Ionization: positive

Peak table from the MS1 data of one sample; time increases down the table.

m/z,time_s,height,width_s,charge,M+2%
498.493,900,2.8e1,4,-,-
628.572,900,1.4e1,3,-,-
102.128,900,1.1e1,5,-,-
578.559,900,3.6e1,4,-,-
606.608,900,2.8e1,4,-,-
574.520,900,2.1e1,9,-,-
516.461,900,1.5e1,5,-,-
603.562,900,1.0e1,5,-,-
616.593,901,2.3e1,10,-,-
494.477,901,2.7e1,5,-,-
616.575,901,2.3e1,10,-,-
467.277,901,1.9e1,3,-,-
313.276,902,4.1e1,5,-,-
526.531,902,2.6e1,3,-,-
506.477,902,2.5e1,5,-,-
621.598,902,2.3e1,8,-,-
114.017,902,2.3e1,10,-,-
154.970,902,1.8e1,10,-,-
102.125,902,1.2e1,6,-,-
556.471,902,1.2e1,4,-,-
617.590,902,9.9e0,5,-,-
286.908,903,2.8e1,4,-,-
518.466,903,2.1e1,4,-,-
158.966,903,1.9e1,4,-,-
125.973,903,1.9e1,3,-,-
620.605,903,3.3e1,10,-,-
468.449,903,2.1e1,2,-,-
542.468,903,1.2e1,4,-,-
639.156,903,1.2e1,3,-,-
547.495,904,1.7e1,5,-,-
154.963,904,1.4e1,5,-,-
533.477,904,1.4e1,3,-,-
524.511,904,4.1e1,10,-,-
522.496,904,3.8e1,4,-,-
256.916,904,2.8e1,5,-,-
624.648,904,2.2e1,5,-,-
137.966,904,2.1e1,6,-,-
183.964,904,1.7e1,5,-,-
182.191,904,1.6e1,6,-,-
555.552,904,1.3e1,5,-,-
457.336,904,8.4e0,5,-,-
508.488,905,3.8e1,3,-,-
241.883,905,3.8e1,8,1,-
244.890,905,3.2e1,8,-,-
580.579,905,2.9e1,7,-,-
632.598,905,2.8e1,6,-,-
607.596,905,1.7e1,3,-,-
541.202,905,3.3e1,8,-,-
564.542,905,3.3e1,12,-,-
480.446,905,1.8e1,4,-,-
625.624,905,1.5e1,5,-,-
449.266,905,1.3e1,5,-,-
571.491,905,1.2e1,6,-,-
165.991,906,5.5e1,21,-,-
240.888,906,1.0e1,9,-,-
644.608,906,2.3e1,7,-,-
401.285,906,1.7e1,3,-,-
440.416,906,1.0e1,6,-,-
516.441,906,8.1e0,4,-,-
606.581,907,2.7e1,4,-,-
525.513,907,2.2e1,3,-,-
464.417,907,8.1e0,6,-,-
138.977,907,3.8e1,12,-,-
510.500,907,3.2e1,5,-,-
100.958,907,2.7e1,11,-,-
688.655,907,1.5e1,5,-,-
608.611,908,3.5e1,6,-,-
286.911,908,3.2e1,3,-,-
594.588,908,3.2e1,4,-,-
636.635,908,3.1e1,5,-,-
660.643,908,2.5e1,8,-,-
156.990,908,2.3e1,6,-,-
539.531,908,2.1e1,7,-,-
619.607,908,1.6e1,6,-,-
641.146,908,9.2e0,4,-,-
101.507,908,5.3e1,19,-,-
566.556,908,4.0e1,5,-,-
138.981,908,3.5e1,4,-,-
532.478,908,2.7e1,8,-,-
596.620,908,2.5e1,5,-,-
111.277,908,1.8e1,9,-,-
447.241,908,1.7e1,5,-,-
927.240,908,1.6e1,7,1,-
102.509,908,1.3e1,6,-,-
532.489,909,2.5e1,5,-,-
113.518,909,2.2e1,8,-,-
554.435,909,1.6e1,4,-,-
117.960,909,4.8e1,8,-,-
550.541,909,3.8e1,3,-,-
592.575,909,3.6e1,10,-,-
146.983,909,3.1e1,11,-,-
549.509,909,2.0e1,7,-,-
465.264,909,1.7e1,4,-,-
185.988,909,1.7e1,9,-,-
575.530,909,1.5e1,5,-,-
442.441,909,1.1e1,8,-,-
453.787,910,4.7e1,4,-,-
606.591,910,3.8e1,8,-,-
622.627,910,3.7e1,4,-,-
554.573,910,3.0e1,3,-,-
109.519,910,1.6e1,13,-,-
528.545,910,1.3e1,5,-,-
673.642,910,9.1e0,5,-,-
286.905,910,3.6e1,5,-,-
662.643,910,2.9e1,9,-,-
616.577,910,2.7e1,4,-,-
576.547,911,3.9e1,10,-,-
244.889,911,2.8e1,3,-,-
624.633,911,2.7e1,5,-,-
558.506,911,2.5e1,5,-,-
690.669,911,2.3e1,7,-,-
136.022,911,1.2e1,5,-,-
497.490,911,1.2e1,5,-,-
620.603,911,3.8e1,5,1,-
568.586,911,3.0e1,5,-,-
540.547,911,3.0e1,4,-,-
520.489,911,3.0e1,6,-,-
664.656,911,2.4e1,4,-,-
514.523,911,1.2e1,6,-,-
558.494,912,2.3e1,6,-,-
484.488,912,2.3e1,5,-,-
649.631,912,1.5e1,5,-,-
552.549,912,4.5e1,15,-,-
590.557,912,4.1e1,8,-,-
113.967,912,3.5e1,16,-,-
183.959,912,2.2e1,6,-,-
637.639,912,1.8e1,3,-,-
163.995,912,1.2e1,3,-,-
493.462,912,1.0e1,4,-,-
112.196,912,7.8e0,4,-,-
507.272,913,5.0e1,13,-,-
523.505,913,2.3e1,5,-,-
467.287,913,2.0e1,3,-,-
509.479,913,1.7e1,9,-,-
111.922,913,1.5e1,2,-,-
542.558,913,1.3e1,6,-,-
524.519,913,4.8e1,7,-,-
597.611,913,1.8e1,5,-,-
215.882,913,1.0e1,5,-,-
241.884,914,4.4e1,6,-,-
510.503,914,4.4e1,3,-,-
608.605,914,4.0e1,4,-,-
138.977,914,3.8e1,5,-,-
576.540,914,3.5e1,5,-,-
101.966,914,1.6e1,12,-,-
242.881,914,8.1e0,3,-,-
110.019,914,4.7e1,5,-,-
482.460,914,2.9e1,4,-,-
650.656,914,2.9e1,3,-,-
167.988,914,2.2e1,5,-,-
314.266,914,2.0e1,5,-,-
113.962,914,1.9e1,4,-,-
561.524,914,1.8e1,6,-,-
642.584,914,1.8e1,5,-,-
678.701,914,1.3e1,5,-,-
562.531,915,4.3e1,17,-,-
618.588,915,3.0e1,5,-,-
137.966,915,2.6e1,7,-,-
537.515,915,2.4e1,6,-,-
109.514,915,1.4e1,3,-,-
673.645,915,1.2e1,4,-,-
544.466,915,1.1e1,5,-,-
282.903,915,1.0e1,5,-,-
564.545,915,4.4e1,7,-,-
256.916,915,2.6e1,8,-,-
302.899,915,2.3e1,7,-,-
927.234,915,1.6e1,3,-,-
598.524,916,1.9e1,5,-,-
659.609,916,1.6e1,4,-,-
223.986,916,5.6e1,5,-,-
453.784,916,5.0e1,5,-,-
538.524,916,4.9e1,7,-,-
566.567,916,4.1e1,9,-,-
605.575,916,2.5e1,3,-,-
553.542,916,2.1e1,5,-,-
542.215,916,1.4e1,4,-,-
142.988,917,5.3e1,13,-,-
158.981,917,2.1e1,5,-,-
338.337,917,2.0e1,5,-,-
511.505,917,1.9e1,12,-,-
427.300,917,1.6e1,4,-,-
539.196,917,1.6e1,4,3,-
125.971,917,1.5e1,5,-,-
257.905,917,1.4e1,4,-,-
113.964,917,3.0e1,4,-,-
595.597,917,2.2e1,6,-,-
450.391,917,1.5e1,7,-,-
456.460,917,1.3e1,4,-,-
554.569,918,4.2e1,8,-,-
512.519,918,3.4e1,17,-,-
616.565,918,2.5e1,4,-,-
619.594,918,1.8e1,3,-,-
124.966,918,1.5e1,5,-,-
528.548,918,1.4e1,7,-,-
500.506,918,1.3e1,5,-,-
604.570,918,3.3e1,8,-,-
100.961,918,3.2e1,6,-,-
541.543,918,2.4e1,7,-,-
101.507,919,5.0e1,19,-,-
580.578,919,4.5e1,13,-,-
522.499,919,4.5e1,14,-,-
624.642,919,2.7e1,8,-,-
575.533,919,2.4e1,6,-,-
541.198,919,2.0e1,5,-,-
113.515,919,1.9e1,4,-,-
507.457,919,1.5e1,5,-,-
142.990,919,4.4e1,15,-,-
508.478,919,4.1e1,5,-,-
634.627,919,3.3e1,10,-,-
588.536,919,2.8e1,5,-,-
623.612,919,1.8e1,3,-,-
167.983,919,1.6e1,3,-,-
185.985,919,1.5e1,3,-,-
484.489,920,2.7e1,3,-,-
621.607,920,2.6e1,7,-,-
244.887,920,2.3e1,7,-,-
156.993,920,2.2e1,9,-,-
483.474,920,1.6e1,4,-,-
655.611,920,1.2e1,6,-,-
240.886,920,1.1e1,5,-,-
138.980,920,4.8e1,13,-,-
534.504,920,4.7e1,9,-,-
608.607,920,4.2e1,5,-,-
117.960,920,3.1e1,4,-,-
672.645,920,2.7e1,6,-,-
313.906,920,2.4e1,7,-,-
592.583,921,5.2e1,9,-,-
574.532,921,4.5e1,8,-,-
635.617,921,3.0e1,4,-,-
572.510,921,2.7e1,6,-,-
640.598,921,2.3e1,5,-,-
102.507,921,1.6e1,18,-,-
478.445,921,1.4e1,6,-,-
498.488,921,3.3e1,7,-,-
183.960,921,1.7e1,4,-,-
578.567,922,5.0e1,16,-,-
590.562,922,4.4e1,11,-,-
286.906,922,3.1e1,3,-,-
582.603,922,3.1e1,8,-,-
553.549,922,3.0e1,9,-,-
114.015,922,3.0e1,30,-,-
185.989,922,1.8e1,5,-,-
101.964,922,1.6e1,6,-,-
357.257,922,1.5e1,7,-,-
497.473,922,1.3e1,6,-,-
124.085,922,9.0e0,5,-,-
187.981,922,8.1e0,5,-,-
145.955,922,5.6e1,6,-,-
562.533,922,5.2e1,8,-,-
165.989,922,4.8e1,15,-,-
648.629,922,3.4e1,4,-,-
650.655,922,2.9e1,6,-,-
633.619,922,2.1e1,3,-,-
583.605,922,1.9e1,6,-,-
927.241,922,1.7e1,8,-,-
569.586,922,1.5e1,6,-,-
246.878,922,1.3e1,3,-,-
101.010,923,4.7e1,37,-,-
113.965,923,3.0e1,11,-,-
338.342,923,2.7e1,3,-,-
532.487,923,2.7e1,3,-,-
580.199,923,8.1e0,5,-,-
622.627,923,4.5e1,7,-,-
110.017,923,4.4e1,15,-,-
103.960,923,2.4e1,4,-,-
591.568,923,2.3e1,8,-,-
589.550,923,1.9e1,5,-,-
546.494,924,3.2e1,9,-,-
647.636,924,2.6e1,4,-,-
581.580,924,2.2e1,4,-,-
635.645,924,2.1e1,4,-,-
658.614,924,3.4e1,6,-,-
565.545,924,3.4e1,5,-,-
563.540,924,2.4e1,6,-,-
686.657,924,1.7e1,5,-,-
102.511,924,1.2e1,5,-,-
165.993,925,4.1e1,11,-,-
616.590,925,3.2e1,5,-,-
676.656,925,2.4e1,7,-,-
584.514,925,2.1e1,5,-,-
670.633,925,1.8e1,4,-,-
524.521,925,4.7e1,5,-,-
568.574,925,4.3e1,9,-,-
554.561,925,4.3e1,4,-,-
575.538,925,1.9e1,6,-,-
677.673,925,1.8e1,4,-,-
124.964,925,1.4e1,10,-,-
668.607,925,1.4e1,5,-,-
102.129,925,1.3e1,6,-,-
111.279,925,1.2e1,7,-,-
594.587,926,4.7e1,9,1,-
510.502,926,4.7e1,4,-,-
632.602,926,4.1e1,9,-,-
634.634,926,4.0e1,5,-,-
546.508,926,3.2e1,7,-,-
660.648,926,2.6e1,4,-,-
509.484,926,2.1e1,6,-,-
182.192,926,1.8e1,10,-,-
136.025,926,1.8e1,6,-,-
102.089,926,1.7e1,4,-,-
103.955,926,1.6e1,5,-,-
456.457,926,1.5e1,3,-,-
560.519,926,4.1e1,15,-,-
110.019,926,4.0e1,6,-,-
610.614,926,3.9e1,10,-,-
588.553,926,3.4e1,4,-,-
117.962,926,2.9e1,10,-,-
609.608,926,2.7e1,5,-,-
702.674,926,1.5e1,2,-,-
639.678,926,1.4e1,6,-,-
533.359,926,8.1e0,6,-,-
648.646,927,4.5e1,6,-,-
100.961,927,2.8e1,3,-,-
544.463,927,1.9e1,4,-,-
504.454,927,1.9e1,5,-,-
518.479,927,1.9e1,6,-,-
530.486,927,1.5e1,5,-,-
245.879,927,5.2e1,12,-,-
650.645,927,3.4e1,6,-,-
286.903,927,2.6e1,6,-,-
484.485,927,2.3e1,4,-,-
478.437,927,1.4e1,5,-,-
109.522,927,1.3e1,6,-,-
606.596,928,4.8e1,4,-,-
568.583,928,4.6e1,4,-,-
520.480,928,4.5e1,9,1,-
660.633,928,2.7e1,8,-,-
591.560,928,2.5e1,4,-,-
586.524,928,2.5e1,3,-,-
647.631,928,2.1e1,3,-,-
556.560,928,2.1e1,3,-,-
690.694,928,1.4e1,4,-,-
689.661,928,1.4e1,8,-,-
125.975,928,1.3e1,3,-,-
608.614,928,5.1e1,11,-,-
510.495,928,4.9e1,16,-,-
603.565,928,2.5e1,11,-,-
113.517,928,1.7e1,13,-,-
178.988,928,1.1e1,6,-,-
616.579,929,4.1e1,6,-,-
634.620,929,3.3e1,3,-,-
638.641,929,2.6e1,6,-,-
572.507,929,2.3e1,8,-,-
429.316,929,1.4e1,4,-,-
512.512,930,4.5e1,10,-,-
146.980,930,3.3e1,20,-,-
482.459,930,2.9e1,5,-,-
156.991,930,1.9e1,8,-,-
509.477,930,1.7e1,4,-,-
489.346,930,1.3e1,5,-,-
642.577,930,2.6e1,4,-,-
101.967,930,1.9e1,3,-,-
618.593,931,5.0e1,13,-,-
526.528,931,4.9e1,14,-,-
453.787,931,3.9e1,6,-,-
645.582,931,1.8e1,4,-,-
102.505,931,1.6e1,5,-,-
147.946,931,1.5e1,5,-,-
224.990,931,1.1e1,3,-,-
438.378,931,9.1e0,5,-,-
241.887,931,2.9e1,6,-,-
591.574,931,2.4e1,4,-,-
286.900,931,2.1e1,5,-,-
518.460,931,1.9e1,4,-,-
686.661,931,1.8e1,4,-,-
102.132,931,1.6e1,4,-,-
663.443,931,1.3e1,3,-,-
109.519,931,1.2e1,9,-,-
531.386,931,9.2e0,4,-,-
588.550,932,4.1e1,5,-,-
644.605,932,2.9e1,6,-,-
577.538,932,2.8e1,4,-,-
470.474,932,1.7e1,4,-,-
245.883,932,4.4e1,7,-,-
546.499,932,4.1e1,3,-,-
623.635,932,3.0e1,7,-,-
532.487,932,2.9e1,9,-,-
678.685,932,2.6e1,5,-,-
511.503,932,2.2e1,6,-,-
445.305,932,1.7e1,5,-,-
112.961,932,1.0e1,5,-,-
524.520,933,5.1e1,4,-,-
609.603,933,3.0e1,4,-,-
672.646,933,2.9e1,6,1,-
100.959,933,2.8e1,6,-,-
595.591,933,2.6e1,4,-,-
656.605,933,2.5e1,8,-,-
631.587,933,2.2e1,3,-,-
483.478,933,1.7e1,4,-,-
183.966,933,1.5e1,13,-,-
660.634,933,3.9e1,5,-,-
579.566,933,3.3e1,12,-,-
494.462,933,2.8e1,6,-,-
561.515,933,2.3e1,5,-,-
626.564,933,2.0e1,6,-,-
598.636,933,1.5e1,4,-,-
505.442,933,1.2e1,3,-,-
568.581,934,4.1e1,4,-,-
110.018,934,3.9e1,21,-,-
137.966,934,1.5e1,4,-,-
